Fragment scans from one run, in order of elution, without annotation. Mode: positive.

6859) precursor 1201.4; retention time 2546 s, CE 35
- very strong (> 50 %): 471.9	902.5	1057.8	1103.9	1175.9	1184.3
- strong (20–50 %): 527.4	670.5	682.5	1021.1	1054.4	1173.5	1182.9
- medium (5–20 %): 1113.5	1156.7

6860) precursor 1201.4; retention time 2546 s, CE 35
- very strong (> 50 %): 465.1	534.5	838.4	933.6	971.6	1027.3	1183.9
- strong (20–50 %): 708.6	723.5	763.8	795.2	833.3	866.6	885.1	976.9	989.3	1039.2	1103.8	1136.6
- medium (5–20 %): 716.2	980.0	1037.6

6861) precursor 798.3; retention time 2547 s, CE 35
- very strong (> 50 %): 659.2
- medium (5–20 %): 575.7	595.3	626.9	641.2	655.0	677.3	691.2	740.1	744.3	754.0	766.4	780.4	781.3	786.4	789.2
- weak (≤ 5 %): 510.2	648.4	709.5	771.8

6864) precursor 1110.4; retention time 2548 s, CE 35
- very strong (> 50 %): 1086.7	1092.8
- strong (20–50 %): 748.7	785.5	851.4	907.9	929.3	949.6	1074.9
- medium (5–20 %): 882.3	963.5

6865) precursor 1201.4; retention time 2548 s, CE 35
- very strong (> 50 %): 902.6	911.4	998.6	1062.5	1151.5
- strong (20–50 %): 680.1	731.7	1025.7	1037.2	1184.2

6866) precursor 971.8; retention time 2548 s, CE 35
- very strong (> 50 %): 572.5	795.5	935.1
- strong (20–50 %): 565.6	745.5	778.2	876.0
- medium (5–20 %): 369.5	475.1	576.5	591.5	595.3	646.2	666.7	680.3	741.2	777.3	789.3	801.3	885.4	908.8	936.4

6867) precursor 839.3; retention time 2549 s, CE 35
- very strong (> 50 %): 522.3	652.3	677.2	807.4
- strong (20–50 %): 773.4	822.0
- medium (5–20 %): 410.0	449.5	520.1	524.0	617.1	641.1	645.5	650.3	659.1	682.4	684.3	700.3	723.1	795.3	811.7	830.4

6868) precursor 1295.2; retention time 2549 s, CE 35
- very strong (> 50 %): 586.1	1215.0	1231.8	1271.4
- strong (20–50 %): 542.4	1035.5	1045.4	1048.3	1221.1	1257.2	1277.3
- medium (5–20 %): 472.5	729.7	741.7	841.5	1013.5	1213.2

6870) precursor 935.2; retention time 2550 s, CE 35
- very strong (> 50 %): 557.8	821.7	863.5	891.5	917.7
- strong (20–50 %): 499.0	699.5	885.5

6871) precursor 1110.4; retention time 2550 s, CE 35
- very strong (> 50 %): 1014.4	1066.6	1088.1	1093.3
- strong (20–50 %): 545.9	660.1	940.8	978.7	979.6	1061.0
- medium (5–20 %): 442.6	627.5	672.2	741.5	802.6

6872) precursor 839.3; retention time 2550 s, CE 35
- very strong (> 50 %): 677.1	807.1
- strong (20–50 %): 522.2	652.5	821.2
- medium (5–20 %): 645.1	648.5	659.4	682.1	684.5	779.7	789.5	811.5
- weak (≤ 5 %): 538.2	683.2	718.1	795.7	822.2

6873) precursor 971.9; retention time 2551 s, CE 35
- very strong (> 50 %): 465.3	476.5	570.6	685.3	777.5	808.4	822.3	839.5	953.3	954.5
- strong (20–50 %): 376.1	442.4	524.4	581.9	591.0	628.6	652.3	917.3	926.2	939.9	959.4	972.0

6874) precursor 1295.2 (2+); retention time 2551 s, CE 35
- very strong (> 50 %): 1459.2	1516.1	1731.9
- strong (20–50 %): 1073.4	1300.5	1442.0	1474.1	1509.4	1515.2	1521.6	1536.8	1571.3	1620.1	1628.8	1638.6	1662.6	1756.4
- medium (5–20 %): 628.4	1375.5	1580.8	1666.7	1826.9

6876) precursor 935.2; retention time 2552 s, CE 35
- very strong (> 50 %): 359.3	916.3	917.2
- strong (20–50 %): 418.0	544.5	593.3	608.4	759.6	776.6	824.5
- medium (5–20 %): 563.5

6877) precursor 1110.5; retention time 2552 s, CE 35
- very strong (> 50 %): 741.4
- strong (20–50 %): 840.5	844.2	875.5	950.4	1014.8	1051.1	1092.5
- medium (5–20 %): 420.7	454.5	472.2	474.2	778.7	841.5	923.3	931.3	992.3	1082.1

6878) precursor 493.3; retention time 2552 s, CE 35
- very strong (> 50 %): 445.2	457.3	475.2
- strong (20–50 %): 301.2	439.2
- medium (5–20 %): 299.2	303.2	427.3

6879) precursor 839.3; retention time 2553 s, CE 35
- very strong (> 50 %): 522.3	677.2	807.1
- strong (20–50 %): 520.3	652.4	684.2
- medium (5–20 %): 645.2	659.0	700.3	747.7	821.1	822.4
- weak (≤ 5 %): 627.2	659.7	682.2

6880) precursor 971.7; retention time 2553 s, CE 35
- very strong (> 50 %): 949.9
- strong (20–50 %): 576.3	639.6	655.6	688.6	807.3	953.1
- medium (5–20 %): 927.4

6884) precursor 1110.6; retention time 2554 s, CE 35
- very strong (> 50 %): 472.3	741.3	823.6	840.4
- strong (20–50 %): 456.9	473.4	533.4	618.9	628.4	776.6	803.6	1034.6	1088.0
- medium (5–20 %): 465.3	474.3	743.4	883.3	934.0	961.2	1072.8	1073.9

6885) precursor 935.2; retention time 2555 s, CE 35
- very strong (> 50 %): 504.3	643.7	761.3	889.7	907.6	916.3
- strong (20–50 %): 316.0	484.6	563.6	782.6	827.8	851.6	902.6
- medium (5–20 %): 849.0

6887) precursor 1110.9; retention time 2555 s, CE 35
- very strong (> 50 %): 741.4
- strong (20–50 %): 472.2	628.5	742.4	840.5
- medium (5–20 %): 421.0	421.9	473.2	629.3	666.4	694.5	743.7	765.6	841.6	842.4
- weak (≤ 5 %): 397.3	474.2	667.5

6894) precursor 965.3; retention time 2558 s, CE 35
- very strong (> 50 %): 566.1	653.7	750.6	894.4	902.3	946.4
- strong (20–50 %): 433.6	722.3	848.5	875.1	876.7	903.2

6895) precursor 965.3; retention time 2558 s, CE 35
- very strong (> 50 %): 358.1	376.2	823.6	912.6	948.4
- strong (20–50 %): 316.9	370.2	374.8	420.6	465.9	588.4	608.9	727.4	742.6	781.4	851.4	854.2	876.8	888.0	930.4	949.4	953.0

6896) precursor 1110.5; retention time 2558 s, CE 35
- very strong (> 50 %): 397.2	472.2	694.4	695.7	741.4	742.6	839.9	1013.4	1030.3	1093.0
- strong (20–50 %): 383.5	485.3	508.6	596.0	628.3	675.5	703.5	723.5	840.6	896.5	1014.1
- medium (5–20 %): 595.2

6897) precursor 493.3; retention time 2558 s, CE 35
- very strong (> 50 %): 457.2	475.2
- strong (20–50 %): 301.2	439.2	445.3
- medium (5–20 %): 247.1	303.2	427.3
- weak (≤ 5 %): 444.7

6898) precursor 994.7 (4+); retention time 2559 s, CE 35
- very strong (> 50 %): 1249.0
- strong (20–50 %): 966.0	969.9	976.7	1276.6	1277.4
- medium (5–20 %): 929.9	937.2	958.1	978.4	979.1	981.6	983.4	1210.1	1211.1	1228.9	1243.3	1247.9	1274.1	1282.2	1287.8	1293.4

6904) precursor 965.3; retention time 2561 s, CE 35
- very strong (> 50 %): 850.7	951.9
- strong (20–50 %): 689.8	864.7	890.5	948.9
- medium (5–20 %): 566.1	608.2	855.0	879.1	893.3	908.6	933.4

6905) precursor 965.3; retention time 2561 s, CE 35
- very strong (> 50 %): 908.3	930.8	952.2	953.5
- strong (20–50 %): 739.4	790.3	803.9	841.3	871.4	925.3	928.5	929.6	934.0	951.1
- medium (5–20 %): 350.0	518.0	544.2	558.4	653.0	723.7	730.3	922.0

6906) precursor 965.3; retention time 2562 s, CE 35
- very strong (> 50 %): 805.3	949.7
- strong (20–50 %): 787.4	827.0	908.6	923.1	934.4	935.7	938.4	951.5	953.0	954.2
- medium (5–20 %): 340.1	467.4	754.5	804.7	817.8	837.3	877.3	905.6	920.8	948.1

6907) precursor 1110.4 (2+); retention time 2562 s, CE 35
- very strong (> 50 %): 1084.6	1086.7	1303.3	1326.3
- strong (20–50 %): 797.0	973.5	1028.4	1135.9	1176.9	1267.7	1291.1	1413.2
- medium (5–20 %): 400.8	606.0	628.7	918.8	964.1	1022.6	1044.4	1278.1	1569.9	1740.2

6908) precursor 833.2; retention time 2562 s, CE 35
- very strong (> 50 %): 333.0
- strong (20–50 %): 339.1	495.1	800.4
- medium (5–20 %): 317.1	318.1	352.1	375.1	501.0	598.3	670.2	671.0	731.7	739.3	766.7	788.5	789.5	801.4	812.2	814.1	815.3	816.6

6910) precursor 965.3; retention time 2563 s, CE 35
- very strong (> 50 %): 940.8	943.9	953.8
- strong (20–50 %): 334.1	452.2	595.4	623.7	720.2	898.4	899.9	903.9	913.6	928.6	930.2	948.9	952.8
- medium (5–20 %): 356.3	788.9	803.7	905.7	906.5	936.7

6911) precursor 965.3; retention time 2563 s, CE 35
- very strong (> 50 %): 882.8	915.3	938.1	954.1
- strong (20–50 %): 795.1	879.8	901.8	929.3	935.8	944.0	949.7	952.1	956.5
- medium (5–20 %): 452.4	626.8	743.9	804.4	838.6	839.4	908.3	946.4	949.1

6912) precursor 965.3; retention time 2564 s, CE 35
- very strong (> 50 %): 779.2	805.5	876.7	929.9	935.6	956.8
- strong (20–50 %): 460.2	555.3	599.1	655.0	749.6	752.9	792.7	836.3	869.6	948.1	949.5	950.6	951.3	952.7
- medium (5–20 %): 608.6	893.7

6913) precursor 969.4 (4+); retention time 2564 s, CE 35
- very strong (> 50 %): 956.1
- strong (20–50 %): 932.6	936.6	951.4	953.7	958.1	1242.9	1243.7	1248.1	1254.1
- medium (5–20 %): 908.1	928.5	941.3	949.0	953.0	1210.1	1213.8	1231.0	1236.5	1237.6	1249.2	1253.1

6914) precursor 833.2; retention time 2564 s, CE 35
- very strong (> 50 %): 333.0	339.2
- strong (20–50 %): 495.1	800.4
- medium (5–20 %): 317.0	318.2	358.2	450.4	482.3	550.4	612.3	616.1	653.3	670.0	671.2	789.4	801.4	814.1	815.1	816.3	821.5	825.0

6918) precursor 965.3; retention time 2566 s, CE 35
- very strong (> 50 %): 718.2	805.5	834.4	935.0
- strong (20–50 %): 563.3	670.3	744.4	868.5	908.9	932.5	933.5	949.4
- medium (5–20 %): 550.3	950.4

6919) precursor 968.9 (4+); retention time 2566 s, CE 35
- very strong (> 50 %): 953.5	956.1	957.8
- strong (20–50 %): 908.5	932.6	936.0	951.5	1210.8	1237.1	1242.5	1243.4	1247.9	1248.8
- medium (5–20 %): 922.1	928.5	931.7	936.9	1116.5	1188.8	1214.0	1253.6	1254.3

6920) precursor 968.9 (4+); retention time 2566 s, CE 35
- very strong (> 50 %): 908.6	953.4	955.8	956.4	957.6	1242.8	1243.8	1248.4
- strong (20–50 %): 928.2	932.9	936.7	940.9	945.0	951.8	954.1	958.2	1210.5	1236.9	1237.6	1249.2	1253.5	1254.4

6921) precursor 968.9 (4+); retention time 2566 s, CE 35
- very strong (> 50 %): 953.3	956.0	957.6	1237.0
- strong (20–50 %): 903.7	908.2	928.3	932.2	936.7	939.9	944.6	949.0	950.7	951.4	1199.0	1210.7	1217.9	1242.9	1243.6	1247.9	1248.5	1254.0

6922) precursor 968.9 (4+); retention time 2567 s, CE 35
- very strong (> 50 %): 956.2
- strong (20–50 %): 908.4	928.2	932.2	933.1	936.0	936.7	940.2	941.0	953.3	954.0	955.6	957.7	958.5	1210.9	1231.6	1237.3	1243.2	1244.0	1248.2	1249.0	1254.0

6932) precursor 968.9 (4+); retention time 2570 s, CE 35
- very strong (> 50 %): 908.3	936.5	951.5	953.1	953.8	955.6	956.3	958.1	1237.5	1243.4
- strong (20–50 %): 903.9	928.5	932.1	932.9	940.3	941.1	957.4	1116.1	1236.6	1248.0	1248.8	1254.1

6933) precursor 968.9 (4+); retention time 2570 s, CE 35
- very strong (> 50 %): 953.7	955.9	1243.7	1248.2
- strong (20–50 %): 908.3	928.6	932.6	936.7	940.2	949.2	951.4	956.6	957.7	958.4	1116.1	1210.5	1237.1	1238.0	1242.8	1253.5	1254.6
- medium (5–20 %): 1249.0

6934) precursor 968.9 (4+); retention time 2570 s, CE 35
- very strong (> 50 %): 953.5	955.6	956.2	1243.2	1248.2
- strong (20–50 %): 903.3	908.3	928.0	931.8	932.8	935.7	936.7	940.2	941.0	948.9	951.6	952.7	957.8	1175.4	1237.3	1241.0	1254.1

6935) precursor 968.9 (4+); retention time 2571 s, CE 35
- very strong (> 50 %): 954.0	955.7	956.4	957.7	1243.5
- strong (20–50 %): 903.6	908.6	928.0	929.1	932.5	936.7	940.6	949.5	951.7	953.3	958.4	1210.5	1211.6	1237.1	1248.0	1248.8	1253.9

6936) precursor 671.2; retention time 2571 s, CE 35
- very strong (> 50 %): 347.1
- medium (5–20 %): 509.0
- weak (≤ 5 %): 332.0

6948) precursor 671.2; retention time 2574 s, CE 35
- very strong (> 50 %): 347.1
- medium (5–20 %): 508.9

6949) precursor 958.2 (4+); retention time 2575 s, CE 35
- very strong (> 50 %): 925.9	945.1	947.2	1229.2	1233.9
- strong (20–50 %): 897.7	917.5	922.1	929.4	930.4	942.4	943.1	1158.1	1196.1	1216.6	1222.8	1223.4	1226.3	1228.2	1234.6	1239.5	1240.5

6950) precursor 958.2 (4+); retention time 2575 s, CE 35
- very strong (> 50 %): 945.2	947.2	1229.4	1234.0
- strong (20–50 %): 893.1	897.7	921.6	925.1	925.7	926.4	929.0	930.0	942.9	1216.7	1222.6	1223.5	1228.3	1233.2	1234.8	1239.3	1240.2
- medium (5–20 %): 918.0

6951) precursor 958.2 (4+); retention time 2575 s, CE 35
- very strong (> 50 %): 942.6	945.0	1228.9	1234.0
- strong (20–50 %): 897.5	921.9	925.9	930.2	947.1	1196.4	1223.1	1227.8	1239.9
- medium (5–20 %): 913.3	925.3	936.2	940.3	1153.6	1174.7	1197.4	1226.2	1239.3

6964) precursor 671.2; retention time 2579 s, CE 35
- very strong (> 50 %): 347.1
- medium (5–20 %): 509.0

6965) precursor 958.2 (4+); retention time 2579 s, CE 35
- very strong (> 50 %): 942.8	945.1	947.0	1233.6	1234.4
- strong (20–50 %): 897.4	917.9	921.6	922.5	925.2	926.2	929.6	930.4	1196.4	1223.2	1228.5	1229.3	1239.0	1239.9
- medium (5–20 %): 933.9	1227.6	1240.6

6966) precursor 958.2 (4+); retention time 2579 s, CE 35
- very strong (> 50 %): 926.0	942.6	945.0	947.0	1228.3	1233.9
- strong (20–50 %): 897.4	921.2	922.1	933.9	1196.5	1216.8	1220.1	1222.5	1223.2	1229.1	1239.0	1239.9
- medium (5–20 %): 925.1	929.0	930.8	1210.2

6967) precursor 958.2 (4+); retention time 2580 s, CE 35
- very strong (> 50 %): 922.2	925.9	942.6	945.6	947.0	1228.8	1229.6	1233.8	1234.6	1240.1
- strong (20–50 %): 917.1	918.0	921.2	929.7	940.4	944.8	1155.9	1158.0	1191.0	1196.3	1211.0	1222.7

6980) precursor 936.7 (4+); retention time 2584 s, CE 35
- very strong (> 50 %): 908.6	923.8	925.7	1200.3	1211.3
- strong (20–50 %): 896.2	900.2	904.3	905.1	912.6	921.3	1141.6	1161.8	1168.0	1171.3	1194.4	1201.1	1205.4	1206.4	1216.5
- medium (5–20 %): 1151.7	1197.5

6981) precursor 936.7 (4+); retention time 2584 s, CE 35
- very strong (> 50 %): 908.6	923.5	925.7	1200.1	1211.0	1211.7	1216.7
- strong (20–50 %): 896.4	900.8	904.8	912.1	917.1	921.3	922.1	1152.0	1167.8	1170.7	1188.9	1194.9	1197.6	1201.2	1205.6

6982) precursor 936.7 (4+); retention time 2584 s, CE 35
- very strong (> 50 %): 903.8	904.8	908.8	921.5	925.7	1200.2	1216.6
- strong (20–50 %): 900.7	907.9	912.5	923.3	1161.5	1162.2	1167.6	1170.8	1194.4	1197.4	1200.9	1205.8	1210.6	1211.2	1211.8

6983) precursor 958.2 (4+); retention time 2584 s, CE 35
- very strong (> 50 %): 942.7	945.1	1229.0	1233.7
- strong (20–50 %): 893.2	897.4	921.1	925.7	929.2	946.9	1175.0	1185.3	1196.6	1222.5	1223.3	1234.6	1238.9	1239.7	1240.3
- medium (5–20 %): 922.2	1216.9	1227.5

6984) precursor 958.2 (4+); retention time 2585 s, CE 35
- very strong (> 50 %): 945.1	1233.8
- strong (20–50 %): 893.1	897.4	917.4	921.9	925.1	925.9	929.9	940.3	942.4	943.1	947.0	1216.8	1222.5	1223.4	1227.8	1228.7	1229.3	1238.7	1240.2
- medium (5–20 %): 1195.9

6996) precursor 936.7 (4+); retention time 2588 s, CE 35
- very strong (> 50 %): 900.6	904.6	908.0	921.2	923.7	925.6	1200.1	1200.7	1211.0	1211.8	1216.6
- strong (20–50 %): 880.7	908.9	912.6	1151.8	1165.2	1168.4	1171.3	1173.4	1188.3	1194.2	1198.3

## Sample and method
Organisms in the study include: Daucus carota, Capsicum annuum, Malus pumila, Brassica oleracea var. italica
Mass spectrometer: LTQ-FT (Thermo Fisher Scientific)
This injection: isolate: KDRI2022_SE62_KP013; tissue: shoot; organism: Spinacia oleracea
Title: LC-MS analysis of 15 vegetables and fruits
